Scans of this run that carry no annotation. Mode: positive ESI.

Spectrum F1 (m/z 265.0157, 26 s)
64.971 / 58, 65.011 / 3, 68.963 / 19, 84.960 / 55, 98.976 / 46,
108.961 / 53, 109.000 / 3, 109.962 / 100, 109.983 / 17, 263.087 / 9

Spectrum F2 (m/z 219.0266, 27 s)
49.406 / 100, 144.675 / 48

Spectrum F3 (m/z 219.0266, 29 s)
40.696 / 14, 60.106 / 21, 71.434 / 18, 74.379 / 100

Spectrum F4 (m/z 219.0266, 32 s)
81.032 / 91, 84.960 / 100, 104.921 / 37, 111.138 / 34, 146.138 / 45

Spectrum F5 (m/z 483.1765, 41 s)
40.961 / 9, 94.928 / 8, 143.086 / 9, 197.092 / 9, 203.053 / 20,
224.076 / 9, 245.051 / 8, 257.049 / 7, 303.118 / 12, 483.181 / 100

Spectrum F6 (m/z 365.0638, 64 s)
107.085 / 3, 143.069 / 6, 145.050 / 6, 149.132 / 3, 168.107 / 5,
185.041 / 6, 203.051 / 7, 220.019 / 4, 274.048 / 3, 365.064 / 100

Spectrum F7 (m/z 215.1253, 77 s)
82.040 / 20, 108.089 / 29, 110.030 / 20, 111.079 / 30, 127.976 / 13,
132.932 / 18, 135.108 / 15, 140.984 / 20, 143.021 / 31, 215.125 / 100

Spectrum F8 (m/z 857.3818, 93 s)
138.091 / 14, 422.206 / 15, 426.202 / 8, 454.234 / 17, 480.209 / 9,
497.216 / 21, 498.223 / 100, 619.309 / 9, 631.277 / 8, 663.303 / 14

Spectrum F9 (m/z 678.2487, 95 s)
556.189 / 3, 573.191 / 1, 618.227 / 1, 627.203 / 1, 628.211 / 19,
629.207 / 1, 646.222 / 51, 646.347 / 1, 647.221 / 5, 678.249 / 100

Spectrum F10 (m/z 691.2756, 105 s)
538.221 / 5, 539.224 / 14, 540.233 / 67, 573.234 / 88, 574.234 / 5,
627.244 / 27, 641.256 / 5, 659.232 / 4, 659.271 / 100, 660.240 / 4

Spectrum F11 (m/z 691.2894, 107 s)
474.165 / 53, 490.196 / 35, 513.176 / 57, 524.203 / 100, 540.233 / 31,
555.186 / 28, 577.208 / 28, 600.219 / 32, 660.243 / 73, 673.252 / 34

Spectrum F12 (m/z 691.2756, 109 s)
508.208 / 16, 538.217 / 13, 539.229 / 22, 540.234 / 100, 541.208 / 14,
573.234 / 65, 627.245 / 46, 659.268 / 87, 660.273 / 14, 673.249 / 14

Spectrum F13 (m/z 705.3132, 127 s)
152.107 / 13, 472.186 / 13, 476.214 / 12, 488.181 / 42, 504.213 / 100,
536.239 / 14, 538.219 / 55, 553.242 / 19, 554.249 / 24, 641.261 / 13

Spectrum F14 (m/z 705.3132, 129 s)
504.214 / 23, 552.233 / 7, 553.240 / 25, 554.250 / 100, 641.261 / 44,
655.242 / 7, 673.248 / 9, 673.284 / 9, 687.275 / 14, 705.308 / 15

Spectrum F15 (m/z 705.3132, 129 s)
152.106 / 23, 265.135 / 14, 297.159 / 24, 488.184 / 32, 494.224 / 20,
504.212 / 100, 536.238 / 12, 538.220 / 49, 553.245 / 20, 554.249 / 39

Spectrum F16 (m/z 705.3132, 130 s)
152.106 / 17, 265.134 / 28, 297.158 / 30, 488.182 / 44, 494.224 / 13,
504.211 / 100, 526.254 / 19, 538.217 / 42, 553.240 / 17, 554.251 / 48

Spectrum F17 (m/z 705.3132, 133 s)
330.300 / 2, 504.215 / 2, 553.241 / 9, 554.250 / 50, 555.255 / 2,
641.260 / 12, 673.244 / 3, 673.288 / 8, 687.268 / 1, 705.313 / 100

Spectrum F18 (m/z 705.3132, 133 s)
152.106 / 22, 460.188 / 12, 488.181 / 50, 494.227 / 11, 504.213 / 100,
536.240 / 11, 538.219 / 62, 553.244 / 28, 554.251 / 32, 641.259 / 10

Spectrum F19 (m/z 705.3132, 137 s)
152.106 / 13, 460.187 / 15, 488.181 / 54, 494.229 / 8, 504.213 / 100,
536.238 / 14, 538.218 / 80, 553.241 / 26, 554.250 / 35, 641.259 / 12

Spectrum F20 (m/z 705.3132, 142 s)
504.213 / 18, 552.233 / 17, 553.242 / 43, 554.250 / 100, 555.255 / 7,
623.250 / 5, 641.261 / 93, 642.262 / 5, 673.286 / 16, 705.312 / 5

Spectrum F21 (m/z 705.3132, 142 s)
152.106 / 12, 460.187 / 14, 488.181 / 55, 504.213 / 100, 536.238 / 14,
538.218 / 70, 539.226 / 13, 553.241 / 23, 554.249 / 30, 641.261 / 23

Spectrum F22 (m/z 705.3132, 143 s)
504.213 / 17, 552.235 / 14, 553.242 / 42, 554.250 / 100, 555.253 / 6,
623.250 / 5, 641.261 / 76, 642.264 / 5, 673.286 / 14, 705.310 / 5

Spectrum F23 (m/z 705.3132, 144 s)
504.213 / 15, 538.216 / 4, 552.233 / 11, 553.241 / 39, 554.249 / 100,
555.254 / 5, 641.260 / 64, 642.262 / 5, 673.287 / 15, 705.312 / 6

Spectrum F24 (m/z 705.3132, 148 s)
488.180 / 38, 504.212 / 100, 538.218 / 53, 539.225 / 18, 552.232 / 28,
553.244 / 26, 554.250 / 26, 563.228 / 19, 591.222 / 17, 641.260 / 62

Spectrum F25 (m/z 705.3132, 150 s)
361.198 / 18, 362.196 / 10, 504.213 / 15, 552.234 / 10, 553.242 / 30,
554.250 / 69, 641.262 / 100, 673.284 / 16, 687.260 / 8, 705.313 / 27

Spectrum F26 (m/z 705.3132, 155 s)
488.182 / 20, 494.226 / 12, 504.214 / 100, 522.223 / 10, 536.241 / 10,
538.220 / 42, 553.241 / 23, 554.247 / 27, 591.224 / 11, 641.257 / 21

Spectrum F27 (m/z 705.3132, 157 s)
504.214 / 27, 552.234 / 4, 553.242 / 15, 554.251 / 100, 555.256 / 5,
591.221 / 3, 641.261 / 61, 642.265 / 5, 673.287 / 11, 705.309 / 10

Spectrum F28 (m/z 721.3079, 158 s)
538.218 / 68, 569.232 / 6, 570.242 / 15, 625.230 / 13, 657.255 / 100,
658.260 / 11, 671.267 / 6, 689.282 / 77, 690.281 / 5, 721.308 / 89

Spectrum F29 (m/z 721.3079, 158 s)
490.195 / 13, 537.210 / 15, 538.218 / 100, 568.228 / 9, 569.237 / 12,
570.244 / 33, 598.242 / 7, 625.228 / 55, 657.255 / 90, 689.283 / 20

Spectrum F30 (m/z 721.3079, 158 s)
458.171 / 17, 493.269 / 18, 506.194 / 15, 522.187 / 56, 536.200 / 16,
537.212 / 44, 538.219 / 100, 539.227 / 15, 583.220 / 19, 625.229 / 71

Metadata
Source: Thapsia garganica
Preparation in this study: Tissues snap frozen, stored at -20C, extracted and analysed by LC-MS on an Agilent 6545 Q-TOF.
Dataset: Thapsia Chemical Defense
Tags: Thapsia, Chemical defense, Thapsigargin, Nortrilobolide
